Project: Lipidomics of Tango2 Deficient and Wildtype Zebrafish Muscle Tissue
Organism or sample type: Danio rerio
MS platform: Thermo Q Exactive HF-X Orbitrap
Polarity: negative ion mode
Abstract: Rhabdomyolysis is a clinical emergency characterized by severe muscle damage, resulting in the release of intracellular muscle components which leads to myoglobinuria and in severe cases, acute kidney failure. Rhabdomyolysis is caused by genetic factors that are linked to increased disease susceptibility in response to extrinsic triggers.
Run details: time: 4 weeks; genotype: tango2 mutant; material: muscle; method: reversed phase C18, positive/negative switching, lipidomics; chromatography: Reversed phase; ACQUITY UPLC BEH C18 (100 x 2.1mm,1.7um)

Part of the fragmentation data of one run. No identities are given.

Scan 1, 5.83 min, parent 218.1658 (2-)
Ion m/z  Abundance [%]
60.569  3
61.987  3
67.568  2
92.524  2
98.339  2
100.522  2
124.891  2
127.869  100
128.877  8
154.993  2
158.846  16
158.892  3
159.860  23
168.000  2
170.987  4
172.868  3
173.996  3
174.989  12
178.993  4
181.897  5
190.992  2
192.800  2
198.981  5
199.000  6

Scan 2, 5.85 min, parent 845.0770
Ion m/z  Abundance [%]
179.016  9
213.015  9
215.980  100
300.886  8
497.107  10
845.077  28

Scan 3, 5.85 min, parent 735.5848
Ion m/z  Abundance [%]
144.121  26
205.826  22
219.013  100
220.275  20
227.106  25
562.041  22
689.092  28

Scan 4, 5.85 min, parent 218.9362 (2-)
Ion m/z  Abundance [%]
60.569  2
61.987  4
125.872  3
128.870  2
129.866  4
132.989  3
158.892  3
159.893  2
160.842  100
170.987  5
172.883  2
174.989  16
175.037  3
178.993  10
184.876  3
190.993  4
198.982  6
199.000  9
199.019  2
201.835  12
201.879  3
202.887  3

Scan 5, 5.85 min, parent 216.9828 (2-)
Ion m/z  Abundance [%]
56.690  4
60.570  4
61.987  11
68.995  9
80.916  6
85.593  4
85.841  5
87.884  4
95.974  4
117.563  4
125.873  12
126.873  6
127.869  100
128.878  8
128.996  5
133.045  4
137.015  4
140.900  8
145.026  37
155.887  9
156.895  9
158.846  21
159.860  30
172.992  62
176.997  11
181.898  7
184.859  9
188.997  7
196.985  7
197.003  17
219.037  8
219.062  9

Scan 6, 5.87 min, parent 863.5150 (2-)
Ion m/z  Abundance [%]
134.106  7
202.376  7
215.050  100
411.362  7
435.018  26
475.031  7
580.055  9
1030.272  7

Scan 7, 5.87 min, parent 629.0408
Ion m/z  Abundance [%]
321.056  2
418.165  2
483.312  2
609.032  3
629.040  100

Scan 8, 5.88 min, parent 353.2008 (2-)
Ion m/z  Abundance [%]
60.622  2
60.780  4
61.114  2
65.339  2
79.956  2
83.622  2
96.959  32
97.930  3
98.938  2
102.948  4
114.933  5
146.938  5
194.987  2
215.656  20
266.987  2
292.983  2
302.986  2
312.993  4
314.781  2
332.994  5
353.201  100

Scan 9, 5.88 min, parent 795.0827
Ion m/z  Abundance [%]
60.918  100
158.137  32
228.799  28
316.751  30
611.790  31
701.622  65
743.329  35

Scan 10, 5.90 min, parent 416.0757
Ion m/z  Abundance [%]
125.872  1
160.842  100
381.107  3
416.076  31

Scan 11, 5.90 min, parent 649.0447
Ion m/z  Abundance [%]
147.992  2
213.013  2
215.187  21
347.013  2
366.222  1
387.028  2
435.023  21
481.015  2
580.047  2
629.042  3
649.046  100

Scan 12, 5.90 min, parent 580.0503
Ion m/z  Abundance [%]
59.002  1
60.924  2
69.940  1
119.966  1
367.035  8
491.050  1
559.035  2
560.044  2
580.050  100

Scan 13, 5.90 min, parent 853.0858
Ion m/z  Abundance [%]
60.918  41
175.062  18
218.133  17
428.450  17
654.238  18
702.705  18
853.090  100

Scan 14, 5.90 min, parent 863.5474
Ion m/z  Abundance [%]
60.918  100
128.870  35
213.015  94
275.913  37
573.222  42
647.222  44
702.784  54
808.405  44
842.294  50

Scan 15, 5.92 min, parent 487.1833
Ion m/z  Abundance [%]
73.040  75
85.040  5
89.026  4
173.058  10
215.779  48
259.107  100
301.703  7
426.990  4
487.185  64

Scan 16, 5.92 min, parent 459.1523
Ion m/z  Abundance [%]
73.911  2
219.087  5
219.113  5
245.091  100
248.247  2
359.411  2
366.343  2
378.989  2
398.998  2
438.989  2
459.151  31

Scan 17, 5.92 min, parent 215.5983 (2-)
Ion m/z  Abundance [%]
60.567  1
61.293  1
61.987  3
81.304  1
116.995  1
122.894  2
125.872  100
126.880  8
128.995  2
143.562  1
145.353  1
153.128  3
157.863  29
159.042  2
159.574  1
166.992  5
170.871  5
171.103  2
175.035  1
182.861  6
194.988  9
195.006  3
197.119  3
219.091  3
219.116  2

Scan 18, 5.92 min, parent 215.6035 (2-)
Ion m/z  Abundance [%]
59.013  1
60.714  2
69.495  1
82.459  1
87.422  1
100.771  1
116.995  2
122.894  3
124.175  1
125.872  100
126.880  7
128.996  2
141.429  1
153.129  3
157.863  27
159.043  2
166.993  6
170.871  4
171.103  3
181.224  1
182.858  6
188.771  1
194.988  9
195.008  3
197.117  2

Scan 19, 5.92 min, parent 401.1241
Ion m/z  Abundance [%]
144.871  6
161.893  6
162.893  100
202.801  3
216.221  30
231.102  3
255.234  8
312.991  3
313.185  8
314.987  4
320.996  3
337.948  3
340.984  6
360.995  9
380.994  3
381.004  3
401.123  81

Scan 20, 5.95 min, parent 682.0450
Ion m/z  Abundance [%]
62.080  4
67.913  5
92.995  5
143.011  23
213.014  34
216.003  21
216.030  20
453.034  100
650.053  7
682.043  45

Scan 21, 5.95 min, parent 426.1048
Ion m/z  Abundance [%]
60.923  3
63.931  2
93.021  2
96.959  2
100.110  2
122.894  3
125.872  100
126.880  12
151.813  2
157.863  32
243.034  2
378.128  6
381.107  57
426.105  4

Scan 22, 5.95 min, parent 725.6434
Ion m/z  Abundance [%]
113.068  11
194.240  10
215.940  100
215.965  20

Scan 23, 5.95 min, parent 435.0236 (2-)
Ion m/z  Abundance [%]
58.050  1
60.741  1
77.318  1
80.057  1
164.895  1
170.425  1
192.012  1
215.944  6
233.007  1
307.001  1
327.005  2
347.013  2
374.991  2
395.004  1
403.128  1
415.019  3
435.024  100

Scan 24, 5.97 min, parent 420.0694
Ion m/z  Abundance [%]
162.839  5
163.839  1
164.836  100
216.042  4
383.103  3
385.102  1
420.070  36

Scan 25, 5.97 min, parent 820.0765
Ion m/z  Abundance [%]
92.975  13
217.246  100
319.874  13
367.848  13
694.639  12
719.565  13
820.080  76

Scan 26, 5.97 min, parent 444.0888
Ion m/z  Abundance [%]
120.980  1
125.872  2
126.880  2
129.866  2
160.842  12
162.839  100
215.871  14
385.101  3
409.117  2
444.089  33

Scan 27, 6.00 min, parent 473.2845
Ion m/z  Abundance [%]
176.109  1
205.159  4
215.877  3
215.903  13
248.917  2
373.333  2
392.984  3
432.983  2
461.369  2
473.284  100

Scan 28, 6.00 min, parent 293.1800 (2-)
Ion m/z  Abundance [%]
60.569  1
76.738  1
92.995  1
96.959  48
98.710  1
126.480  1
139.459  1
144.169  1
164.835  1
184.126  1
219.064  2
233.004  1
244.983  1
252.988  3
272.999  3
293.180  100

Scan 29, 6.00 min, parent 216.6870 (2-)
Ion m/z  Abundance [%]
60.568  6
61.987  12
63.286  4
68.995  7
72.418  4
80.915  5
97.092  4
97.843  4
124.890  4
125.872  100
126.872  9
126.881  5
128.996  4
131.988  5
133.045  9
140.899  10
145.026  32
155.886  9
156.895  17
157.862  28
166.993  5
168.991  6
170.871  6
170.887  8
172.993  62
176.996  6
184.858  13
186.867  5
188.998  5
189.017  9
197.003  18
219.071  13
228.710  4

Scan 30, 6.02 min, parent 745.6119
Ion m/z  Abundance [%]
218.167  100
233.773  16
318.088  17
346.664  16
491.065  21
527.824  18

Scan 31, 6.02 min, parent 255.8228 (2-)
Ion m/z  Abundance [%]
201.835  2
217.850  2
218.119  1
219.846  100
255.823  2

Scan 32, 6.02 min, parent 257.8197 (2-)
Ion m/z  Abundance [%]
203.832  2
219.845  48
221.842  100
257.820  3

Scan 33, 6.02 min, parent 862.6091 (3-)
Ion m/z  Abundance [%]
219.018  100

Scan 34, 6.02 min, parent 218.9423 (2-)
Ion m/z  Abundance [%]
61.987  4
125.872  3
127.869  2
128.870  3
129.866  5
132.990  3
133.971  2
142.897  2
154.992  4
158.893  3
159.006  2
159.893  4
160.842  100
170.987  7
171.004  3
172.883  3
174.990  14
175.037  3
178.993  9
179.009  2
184.876  4
190.992  5
198.981  6
198.999  12
199.018  3
201.834  10
201.879  5
202.887  4

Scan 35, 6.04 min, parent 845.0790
Ion m/z  Abundance [%]
215.979  100
217.039  9
237.098  10
301.706  20
338.046  11
379.977  9
464.462  9
561.532  11
845.070  26

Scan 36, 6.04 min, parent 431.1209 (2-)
Ion m/z  Abundance [%]
51.255  3
57.009  5
60.921  10
64.367  3
72.338  4
83.477  3
119.610  4
125.097  5
143.369  4
160.841  6
162.839  5
171.056  4
173.058  43
187.098  6
199.037  71
211.070  5
231.009  7
231.075  100
231.101  7
264.051  3
350.994  5
366.119  4
390.988  10
411.006  13

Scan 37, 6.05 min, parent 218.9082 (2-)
Ion m/z  Abundance [%]
60.921  9
60.924  4
61.987  6
127.870  4
128.869  4
129.866  7
132.990  8
154.993  5
158.893  5
160.842  100
170.987  10
172.883  4
174.990  26
175.037  8
178.993  19
184.876  6
190.992  12
198.982  15
199.000  17
199.017  4
201.835  17
201.880  6
202.887  5

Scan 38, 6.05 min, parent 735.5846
Ion m/z  Abundance [%]
60.917  100
60.921  52
229.056  44
547.349  59
553.300  57

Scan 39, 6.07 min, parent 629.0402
Ion m/z  Abundance [%]
54.951  1
55.890  1
276.129  2
372.103  2
609.026  2
629.040  100

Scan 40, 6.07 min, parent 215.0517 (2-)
Ion m/z  Abundance [%]
50.569  2
53.293  2
55.985  2
59.499  2
60.566  3
61.987  2
82.255  2
104.572  2
116.995  3
122.893  6
125.872  100
126.880  9
128.995  7
131.392  2
135.565  2
144.204  2
153.128  5
157.863  31
159.042  3
166.992  11
167.010  3
170.871  3
171.102  2
182.860  15
186.898  4
194.987  19
195.006  3
197.118  3
219.109  6
219.135  3
219.163  2
